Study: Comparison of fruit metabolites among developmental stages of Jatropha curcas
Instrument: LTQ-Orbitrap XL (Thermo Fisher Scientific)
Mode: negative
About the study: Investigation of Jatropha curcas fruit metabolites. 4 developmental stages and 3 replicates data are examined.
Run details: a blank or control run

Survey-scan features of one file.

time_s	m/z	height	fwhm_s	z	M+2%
2518	1127.477	3.5e4	30	-	-
2518	188.684	3.4e4	117	-	-
2520	331.230	4.4e4	16	-	-
2520	577.368	3.8e4	12	-	-
2520	411.097	3.5e4	23	-	-
2521	892.314	4.5e4	67	-	-
2521	552.256	4.2e4	57	-	-
2521	230.986	3.6e4	37	-	-
2523	312.171	3.2e4	27	-	-
2525	1053.285	4.0e4	12	-	-
2525	1078.764	3.9e4	32	-	-
2525	1091.733	3.1e4	12	-	-
2527	1136.658	5.8e4	184	1	-
2527	575.319	4.8e4	25	-	-
2527	220.967	3.5e4	30	-	-
2527	194.988	3.4e4	25	-	-
2527	581.226	3.1e4	16	-	-
2528	715.518	5.7e4	49	-	-
2528	433.235	3.7e4	94	-	-
2528	417.092	3.7e4	50	-	-
2528	878.333	3.3e4	50	-	-
2528	564.238	3.1e4	30	-	-
2530	323.171	4.4e4	27	-	-
2530	407.251	4.2e4	28	-	-
2530	185.001	3.8e4	16	-	-
2530	724.364	3.4e4	25	-	-
2530	480.969	3.2e4	18	-	-
2532	715.221	4.1e4	14	-	-
2532	406.262	3.8e4	50	-	-
2534	1095.473	4.9e4	25	-	-
2534	220.966	4.2e4	41	-	-
2534	836.357	3.9e4	30	-	-
2534	440.286	3.5e4	16	-	-
2535	577.064	4.0e4	14	-	-
2535	467.249	3.6e4	11	-	-
2537	377.272	6.2e4	175	-	-
2537	1041.605	4.2e4	34	-	-
2537	577.015	4.1e4	12	-	-
2537	441.262	3.5e4	25	-	-
2537	188.736	2.8e4	39	-	-
